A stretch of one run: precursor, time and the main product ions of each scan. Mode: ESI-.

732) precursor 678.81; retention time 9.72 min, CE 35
m_z = [304.97,418.97,434.98,548.84,564.78];
y = [8,10,18,37,100];

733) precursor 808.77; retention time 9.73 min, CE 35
m_z = [304.95,434.93,548.95,564.92,678.81,694.77];
y = [2,5,9,16,33,100];

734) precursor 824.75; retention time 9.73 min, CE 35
m_z = [304.95,434.98,564.82,694.82];
y = [3,7,27,100];

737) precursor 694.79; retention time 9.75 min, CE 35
m_z = [304.96,434.91,564.88];
y = [10,32,100];

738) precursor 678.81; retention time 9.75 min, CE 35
m_z = [289.03,304.90,418.95,434.96,548.77,564.82];
y = [2,7,11,18,34,100];

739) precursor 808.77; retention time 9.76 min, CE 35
m_z = [305.04,434.98,548.92,564.83,678.75,694.75];
y = [3,5,10,18,33,100];

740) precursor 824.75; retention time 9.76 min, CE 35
m_z = [304.95,435.01,564.90,694.77];
y = [3,7,29,100];

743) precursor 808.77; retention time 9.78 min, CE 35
m_z = [304.97,435.00,548.83,564.82,678.21,678.82,694.75];
y = [2,5,9,17,3,30,100];

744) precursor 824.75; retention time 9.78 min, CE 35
m_z = [305.00,434.89,564.86,694.74];
y = [3,7,31,100];

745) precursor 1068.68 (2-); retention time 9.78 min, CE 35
m_z = [694.79,808.77,824.69,938.72,954.62,1988.19];
y = [4,6,22,30,100,30];

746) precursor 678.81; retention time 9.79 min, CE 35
m_z = [304.98,418.99,419.98,420.93,434.93,435.88,436.96,548.97,549.92,550.97,564.82,565.84,566.94];
y = [8,4,4,7,20,3,4,4,16,36,100,31,32];

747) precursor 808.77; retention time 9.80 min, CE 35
m_z = [304.93,434.86,548.78,549.97,550.87,564.90,565.87,566.89,678.99,679.81,680.86,694.78,695.74,696.82];
y = [2,6,2,10,3,20,7,3,6,38,17,100,61,22];

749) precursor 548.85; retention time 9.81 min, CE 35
m_z = [174.95,289.00,304.96,418.94,420.05,434.86,435.98];
y = [2,8,17,27,7,100,7];

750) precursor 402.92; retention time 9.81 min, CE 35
m_z = [272.97,289.00];
y = [6,100];

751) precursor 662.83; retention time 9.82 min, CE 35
m_z = [288.98,304.96,402.99,418.98,434.98,532.84,548.81];
y = [3,3,3,16,4,11,100];

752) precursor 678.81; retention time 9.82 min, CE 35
m_z = [305.01,418.87,419.91,421.02,434.85,435.93,436.87,548.81,549.93,550.84,564.85,565.81,566.92];
y = [8,3,4,9,19,5,5,4,16,35,100,24,33];

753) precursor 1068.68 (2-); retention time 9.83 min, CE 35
m_z = [564.90,694.83,808.79,824.78,938.10,938.78,954.61,1997.48];
y = [2,4,9,21,5,30,100,10];

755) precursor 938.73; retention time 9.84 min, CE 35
m_z = [564.86,678.75,694.78,808.78,824.71];
y = [3,5,11,33,100];

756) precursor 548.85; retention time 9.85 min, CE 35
m_z = [289.00,305.06,418.96,420.03,434.89,435.84];
y = [8,18,29,5,100,7];

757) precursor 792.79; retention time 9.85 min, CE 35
m_z = [304.98,419.07,435.05,532.56,548.64,565.00,662.76,663.40,677.05,678.11,678.86,748.80];
y = [4,3,4,4,15,5,27,2,10,15,100,3];

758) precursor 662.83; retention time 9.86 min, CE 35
m_z = [289.05,304.97,402.87,418.88,434.94,532.98,548.82];
y = [2,3,2,16,5,12,100];

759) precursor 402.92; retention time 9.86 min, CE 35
m_z = [272.93,288.96];
y = [4,100];

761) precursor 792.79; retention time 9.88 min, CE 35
m_z = [434.91,532.91,548.90,564.79,662.82,678.84];
y = [3,2,12,5,15,100];

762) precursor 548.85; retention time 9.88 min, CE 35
m_z = [289.01,305.00,418.97,420.02,434.85,435.97];
y = [7,17,29,6,100,6];

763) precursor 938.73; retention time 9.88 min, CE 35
m_z = [564.90,678.82,694.85,808.73,824.68];
y = [3,5,11,30,100];

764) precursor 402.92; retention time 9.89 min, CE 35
m_z = [273.06,288.95];
y = [5,100];

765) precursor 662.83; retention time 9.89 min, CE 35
m_z = [288.96,304.97,403.02,418.99,434.94,532.85,548.81];
y = [2,5,3,16,4,12,100];

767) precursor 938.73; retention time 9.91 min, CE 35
m_z = [564.90,678.78,694.86,808.72,824.73];
y = [4,4,11,28,100];

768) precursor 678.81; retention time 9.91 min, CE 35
m_z = [304.95,418.98,419.97,434.93,548.87,549.87,564.83,565.93];
y = [7,9,2,18,31,7,100,8];

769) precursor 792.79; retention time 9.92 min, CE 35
m_z = [419.02,434.95,532.91,548.94,564.87,662.92,678.74];
y = [3,5,3,14,4,12,100];

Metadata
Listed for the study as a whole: food metagenome, blank sample
Mass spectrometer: LTQ-FT (Thermo Fisher Scientific)
Sample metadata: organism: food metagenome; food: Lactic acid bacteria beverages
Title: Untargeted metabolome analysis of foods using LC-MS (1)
